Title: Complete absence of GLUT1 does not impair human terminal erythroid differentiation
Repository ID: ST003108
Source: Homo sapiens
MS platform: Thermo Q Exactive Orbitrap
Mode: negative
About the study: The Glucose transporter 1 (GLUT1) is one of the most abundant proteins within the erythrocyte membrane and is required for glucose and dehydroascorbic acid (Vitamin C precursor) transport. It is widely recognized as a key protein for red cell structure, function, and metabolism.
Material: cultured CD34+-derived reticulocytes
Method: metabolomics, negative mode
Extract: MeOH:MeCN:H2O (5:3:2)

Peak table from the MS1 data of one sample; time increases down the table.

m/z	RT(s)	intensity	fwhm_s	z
734.3885	118	1.2e4	3	-
694.3570	118	1.2e4	5	-
445.2953	118	1.0e4	3	-
235.1698	118	9.7e3	2	-
363.1846	118	9.0e3	3	-
374.0447	118	7.7e3	3	-
503.1083	118	5.6e3	3	-
315.0577	119	6.0e4	2	-
511.3038	119	5.7e4	2	-
305.0670	119	5.1e4	2	-
257.0761	119	4.5e4	1	-
229.1804	119	2.4e4	4	-
608.3204	119	2.0e4	2	-
951.5369	119	1.3e4	3	-
820.5520	119	8.3e3	6	-
267.1139	119	3.9e4	3	-
341.0436	119	2.2e4	2	-
923.5044	119	1.8e4	4	-
364.2494	120	4.4e4	1	-
277.1442	120	3.6e4	2	-
449.3122	120	5.3e4	2	-
551.3801	120	3.9e4	2	1
299.1859	120	3.6e4	2	-
437.2671	120	3.0e4	2	-
830.4970	120	2.8e4	3	1
479.2832	120	2.7e4	2	-
845.6750	120	2.2e4	2	-
281.1753	120	1.9e4	3	-
251.1647	120	1.7e4	5	-
201.0655	120	1.6e4	2	-
193.0860	120	1.4e4	3	-
347.0936	120	1.4e4	3	-
718.3937	120	1.3e4	3	-
237.1492	120	1.2e4	7	-
844.6067	120	1.1e4	6	-
161.9344	120	9.2e3	6	-
275.0361	120	6.2e4	2	-
716.5233	120	4.4e4	14	1
860.5439	120	4.2e4	6	-
745.5503	120	4.0e4	9	-
74.9881	120	3.9e4	2	-
832.5103	120	3.8e4	4	1
824.5441	120	3.6e4	2	-
271.1911	120	3.0e4	2	-
687.5459	120	2.8e4	2	1
193.1588	120	2.5e4	1	-
742.5383	120	2.4e4	2	-
379.2160	120	2.4e4	1	-
816.5760	120	2.3e4	7	1
481.2993	120	2.3e4	2	-
279.2328	120	2.2e4	3	-
299.0263	120	2.2e4	3	-
773.5822	120	2.1e4	2	-
832.6072	120	2.1e4	7	1
819.5513	120	2.0e4	3	-
790.5961	120	1.8e4	7	-
150.0081	120	1.7e4	1	-
845.5645	120	1.6e4	4	-
854.5904	120	1.6e4	3	-
854.4976	120	1.5e4	5	1
759.5667	120	1.5e4	3	-
229.1439	120	1.5e4	4	-
726.5437	120	1.3e4	7	-
409.2616	120	1.2e4	4	-
648.3518	120	1.2e4	2	-
858.5263	120	1.0e4	7	-
723.5179	120	8.9e3	2	-
405.3040	120	8.5e3	5	-
751.5475	121	5.7e4	10	-
786.5309	121	5.0e4	2	1
249.1127	121	4.8e4	2	-
796.5137	121	4.3e4	5	1
249.1859	121	3.9e4	2	-
788.5460	121	3.5e4	8	-
737.5375	121	3.2e4	9	1
760.5135	121	3.1e4	3	1
910.4547	121	2.8e4	5	-
782.4976	121	2.7e4	6	1
307.1550	121	2.3e4	3	-
664.3838	121	2.3e4	1	-
806.4976	121	2.1e4	3	-
277.0332	121	2.1e4	1	-
700.5287	121	1.6e4	4	-
568.3620	121	1.3e4	13	-
800.5444	121	1.3e4	4	-
850.5605	121	1.2e4	7	-
185.1537	121	1.1e4	22	-
445.1382	121	6.8e3	5	-
764.5558	121	5.0e4	5	-
843.5506	121	3.4e4	7	1
259.1372	121	2.8e4	1	-
852.5761	121	2.6e4	8	-
733.5505	121	2.2e4	5	1
219.1748	121	2.2e4	3	-
816.5324	121	2.1e4	9	1
376.2255	121	2.1e4	4	-
791.5994	121	1.6e4	8	-
283.1913	121	1.5e4	6	-
819.4961	121	1.4e4	8	-
688.4925	121	1.3e4	5	-
719.5340	121	1.1e4	11	-
343.2309	121	1.1e4	6	-
848.4843	121	1.0e4	7	-
419.2832	121	9.2e3	8	-
111.0185	121	9.1e3	4	-
422.2580	121	5.5e3	5	-
245.1212	121	3.5e4	1	-
177.0910	121	2.9e4	2	-
297.1703	121	1.8e4	4	-
753.5618	121	9.9e3	5	-
495.1689	122	4.9e4	2	-
463.2313	122	4.0e4	3	-
135.0656	122	3.7e4	2	-
311.1172	122	2.6e4	11	-
485.2756	122	1.6e4	2	-
87.0427	122	1.5e4	2	-
169.0648	122	1.2e4	6	-
421.2623	122	1.1e4	7	-
173.0444	122	8.8e3	12	-
861.5493	122	3.3e4	3	1
357.1226	122	3.0e4	7	-
429.1798	122	2.1e4	9	-
911.4559	122	1.7e4	8	-
784.5125	122	1.5e4	8	-
886.5588	122	1.4e4	5	-
167.1066	122	1.1e4	10	-
180.0655	122	9.0e3	2	-
185.1173	122	7.7e3	3	-
743.5422	122	5.7e3	2	-
392.2920	122	4.9e3	3	-
479.3197	123	6.5e4	1	-
154.0622	123	2.6e4	2	-
287.1862	123	2.6e4	2	-
853.5788	123	1.1e4	10	-
714.5076	123	1.0e4	9	-
313.1653	123	9.4e3	3	-
373.0451	123	8.6e3	3	-
493.3354	123	5.3e4	2	-
258.0517	123	5.2e4	2	-
243.1961	123	3.9e4	3	-
191.1068	123	3.8e4	6	-
405.2675	123	3.1e4	7	-
498.2623	123	1.5e4	2	-
447.0639	123	1.2e4	3	-
341.2512	123	9.6e3	3	-
817.5365	123	7.9e3	2	-
269.2119	123	6.5e3	3	-
509.2605	123	5.8e3	2	-
122.0314	123	5.5e3	3	-
169.1223	123	2.6e4	5	-
403.2519	123	2.5e4	7	-
219.1020	123	2.5e4	3	-
132.8664	123	2.3e4	4	-
207.1382	123	2.2e4	4	-
455.2674	123	2.1e4	9	-
403.3245	123	1.8e4	4	-
377.2728	123	1.7e4	7	-
359.2622	123	1.6e4	15	-
343.2673	123	1.6e4	6	-
521.3926	123	1.5e4	4	-
450.2963	123	1.4e4	3	-
468.2336	123	9.8e3	6	-
95.0235	123	9.0e3	3	-
535.4084	123	7.3e3	2	-
580.3595	123	7.0e3	3	-
297.2069	123	6.9e3	2	-
241.1805	124	7.0e4	3	1
267.1137	124	4.6e4	2	-
285.2069	124	3.4e4	2	-
357.2467	124	2.9e4	7	-
702.5969	124	1.6e4	3	-
256.2359	124	1.4e4	18	-
513.2367	124	1.2e4	7	-
281.2482	124	1.2e4	3	-
392.3091	124	1.1e4	3	-
417.2676	124	1.0e4	6	-
213.1853	124	6.7e3	4	-
389.0766	124	4.7e4	2	-
298.0458	124	3.6e4	2	-
299.0436	124	3.4e4	2	-
363.1851	124	1.2e4	4	-
426.1865	124	1.1e4	3	-
138.8887	124	1.1e4	5	-
167.1430	125	3.6e4	2	-
420.1527	125	5.3e4	2	-
710.4704	125	2.8e4	3	-
289.0873	125	2.6e4	3	-
593.3251	125	6.8e4	2	1
511.3582	125	6.7e4	2	-
661.3632	125	6.7e4	2	1
175.1119	125	5.5e4	1	-
69.4204	125	5.4e4	1	-
297.1530	125	5.4e4	2	-
294.1795	125	4.3e4	2	-
767.5424	125	4.2e4	11	1
699.4781	125	3.4e4	3	2
253.1810	125	2.9e4	4	-
765.5588	125	2.2e4	10	-
722.5123	125	2.2e4	3	-
383.1746	125	2.1e4	9	-
